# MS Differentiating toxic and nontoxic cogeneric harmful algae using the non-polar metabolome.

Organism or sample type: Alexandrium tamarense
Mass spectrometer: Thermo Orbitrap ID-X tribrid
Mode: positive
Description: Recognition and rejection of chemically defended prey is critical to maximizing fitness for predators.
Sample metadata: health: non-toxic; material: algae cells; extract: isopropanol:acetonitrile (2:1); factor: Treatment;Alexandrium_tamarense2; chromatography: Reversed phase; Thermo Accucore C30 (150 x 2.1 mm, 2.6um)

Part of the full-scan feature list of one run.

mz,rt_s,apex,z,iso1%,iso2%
736.515,171,3.4e6,1,57,18
1559.952,172,3.0e6,1,82,52
333.242,172,2.9e6,1,29,-
904.724,172,1.5e6,1,48,-
635.467,172,1.5e6,-,-,-
574.468,172,1.4e6,-,-,-
784.573,172,1.1e6,-,-,-
870.609,172,9.7e5,-,-,-
856.594,172,8.6e5,1,77,-
1046.677,172,7.7e5,-,-,-
1750.035,172,7.4e5,-,-,-
607.436,173,4.3e6,1,48,15
813.526,173,2.2e6,1,46,-
868.651,173,1.9e6,1,58,-
713.518,173,1.6e6,-,-,-
173.448,173,1.3e6,-,-,-
689.539,173,9.6e5,-,-,-
1060.693,173,7.5e5,-,-,-
720.520,173,2.6e6,1,53,-
1004.630,173,2.0e6,1,60,33
718.526,173,1.8e6,1,51,-
769.489,173,1.4e6,1,60,-
742.477,173,1.3e6,1,35,-
866.672,173,1.2e6,1,50,-
983.561,173,1.2e6,-,-,-
930.540,173,8.3e5,-,-,-
848.625,173,8.3e5,1,59,-
340.357,173,7.7e5,-,-,-
528.499,174,1.2e6,1,54,-
688.536,174,1.2e6,-,-,-
908.625,174,1.1e6,1,73,-
467.409,174,1.1e6,-,-,-
712.515,174,3.1e6,-,-,-
988.599,174,3.1e6,1,59,18
850.560,174,2.7e6,1,49,24
530.442,174,1.5e6,1,47,-
840.641,174,1.4e6,1,67,-
802.583,174,8.1e5,1,67,-
437.483,175,3.6e6,1,27,-
696.520,175,3.0e6,1,39,10
902.614,175,1.9e6,1,60,18
975.667,175,1.1e6,-,-,-
612.483,175,2.0e6,1,28,-
718.504,175,1.3e6,1,61,-
695.508,175,1.2e6,-,-,-
852.620,175,8.9e5,-,-,-
598.541,175,8.5e5,1,40,-
668.583,175,7.9e5,-,-,-
636.484,175,7.8e5,-,-,-
780.493,176,1.3e6,1,39,-
1000.599,176,8.9e5,1,58,-
772.573,176,8.2e5,1,41,-
701.477,176,7.4e5,-,-,-
724.551,176,7.1e5,-,-,-
958.698,176,2.3e6,1,64,26
436.342,176,7.5e5,-,-,-
437.435,177,2.7e6,1,34,-
454.462,177,2.3e6,1,36,-
482.493,177,1.3e6,1,30,-
958.558,177,1.2e6,-,-,-
722.536,177,1.1e6,1,36,-
596.489,177,9.2e5,1,32,-
470.504,177,4.9e6,1,28,-
561.451,177,8.6e5,1,32,-
796.615,178,3.2e6,1,49,-
871.620,178,2.5e6,1,54,21
846.609,178,1.4e6,1,54,-
391.366,178,8.5e5,-,-,-
759.661,178,8.2e5,1,73,-
793.487,179,3.3e6,1,48,-
816.562,179,8.1e5,1,54,-
414.442,179,7.2e5,-,-,-
594.582,179,1.8e6,1,33,-
507.477,179,1.3e6,1,29,-
608.598,179,1.1e6,1,54,-
800.531,179,9.8e5,1,49,-
552.535,179,9.6e5,-,-,-
538.520,179,8.3e5,1,32,-
524.504,180,2.1e6,1,43,-
621.471,180,1.2e6,-,-,-
512.467,180,9.8e5,1,43,-
1583.028,180,8.3e5,1,134,-
706.719,180,8.0e5,1,45,-
796.573,180,8.0e5,1,43,-
1607.028,180,4.5e6,1,103,66
633.452,180,1.5e6,1,57,-
554.514,180,1.5e6,1,33,-
467.410,180,1.3e6,1,38,-
1611.984,180,1.1e6,1,97,62
752.567,180,8.1e5,-,-,-
746.536,181,4.4e6,1,53,17
801.553,181,2.9e6,1,45,11
774.567,181,1.2e6,1,44,-
790.562,181,9.0e5,1,71,-
1007.860,181,8.7e5,1,72,39
624.593,181,8.4e5,1,42,-
1651.021,181,8.2e5,1,68,-
882.609,181,7.9e5,1,57,86
1751.053,181,7.6e5,1,80,72
838.527,181,7.5e5,1,48,-
1797.112,181,7.5e5,1,114,-
752.589,181,3.2e6,1,55,-
621.473,181,2.4e6,1,44,-
771.588,181,1.3e6,1,63,-
608.561,181,7.8e5,1,47,-
662.499,182,2.5e6,1,51,-
690.531,182,1.0e6,1,42,-
1007.570,182,8.8e5,1,48,-
770.615,182,8.8e5,1,46,-
537.488,182,7.8e5,-,-,-
736.573,182,1.1e6,-,-,-
666.603,182,1.0e6,-,-,-
824.531,182,9.5e5,1,57,-
744.520,183,2.2e6,1,62,-
772.551,183,1.5e6,1,43,-
589.446,183,1.2e6,-,-,-
756.493,183,1.1e6,1,55,-
828.599,183,1.1e6,1,65,-
683.521,183,7.6e5,-,-,-
727.493,183,7.1e5,1,50,-
802.583,184,4.6e6,1,55,-
639.483,184,1.4e6,1,42,-
674.536,184,1.0e6,-,-,-
909.679,184,8.6e5,1,78,-
661.465,185,4.4e6,1,41,8
687.481,185,1.0e6,1,48,-
1066.652,185,1.7e6,1,44,-
868.570,185,1.2e6,1,68,-
742.583,185,1.0e6,1,48,-
651.460,185,9.7e5,1,36,-
737.472,185,9.6e5,1,58,-
767.486,185,8.3e5,1,39,-
751.491,185,7.6e5,1,62,-
667.455,185,7.4e5,-,-,-
660.505,185,7.3e5,1,39,-
682.526,186,3.1e6,1,38,-
822.609,186,1.8e6,1,46,-
758.557,186,1.7e6,1,55,24
752.604,186,1.3e6,1,48,-
451.415,186,9.9e5,-,-,-
675.676,186,8.5e5,1,45,-
766.620,186,8.3e5,1,55,-
424.342,186,7.4e5,-,-,-
708.562,186,4.2e6,1,37,33
724.534,186,2.3e6,1,44,-
646.504,186,1.8e6,-,-,-
338.342,186,1.5e6,1,22,-
713.518,187,1.3e6,1,24,-
644.489,187,1.2e6,-,-,-
840.543,187,1.2e6,1,80,-
627.462,187,1.1e6,1,55,-
692.489,187,1.0e6,-,-,-
481.425,187,9.7e5,1,24,-
797.520,187,8.2e5,-,-,-
857.610,187,7.4e5,1,46,-
1616.015,187,3.2e6,1,111,77
635.467,187,3.0e6,1,40,-
622.423,187,1.9e6,1,39,42
333.242,187,1.4e6,1,28,-
884.625,187,9.5e5,1,78,-
760.573,187,9.2e5,1,39,-
898.640,187,8.9e5,1,42,-
740.546,187,7.9e5,-,-,-
841.557,187,7.7e5,-,-,-
670.468,188,2.2e6,1,56,-
1439.022,188,8.4e5,1,92,59
698.499,188,7.7e5,1,42,-
826.546,189,2.4e6,1,47,16
841.579,189,1.2e6,-,-,-
958.571,189,9.4e5,1,55,-
808.573,189,8.8e5,-,-,-
832.524,189,7.8e5,1,44,-
686.557,190,4.0e6,1,38,9
331.227,190,1.8e6,-,-,-
1579.021,190,1.3e6,1,77,65
583.549,190,9.8e5,-,-,-
625.487,190,9.5e5,-,-,-
760.513,190,9.3e5,1,66,-
730.583,190,8.6e5,1,54,-
647.508,190,8.2e5,-,-,-
714.531,190,8.2e5,1,56,-
605.420,190,4.3e6,1,47,9
876.656,190,3.0e6,1,56,13
587.410,190,2.9e6,1,29,-
844.630,190,2.1e6,1,52,-
832.593,190,2.0e6,1,60,-
610.577,190,1.3e6,1,48,-
652.515,190,1.1e6,-,-,-
1028.631,190,1.0e6,1,83,-
810.540,190,8.5e5,-,-,-
694.562,190,7.6e5,-,-,-
627.402,191,5.2e6,1,42,7
598.447,191,2.5e6,1,27,-
1386.921,191,1.5e6,1,85,-
612.556,191,8.0e5,1,40,-
616.515,191,7.6e5,1,53,-
888.635,191,4.8e6,1,64,17
870.588,191,4.4e6,1,72,16
787.464,191,1.2e6,1,49,-
798.588,191,9.3e5,-,-,-
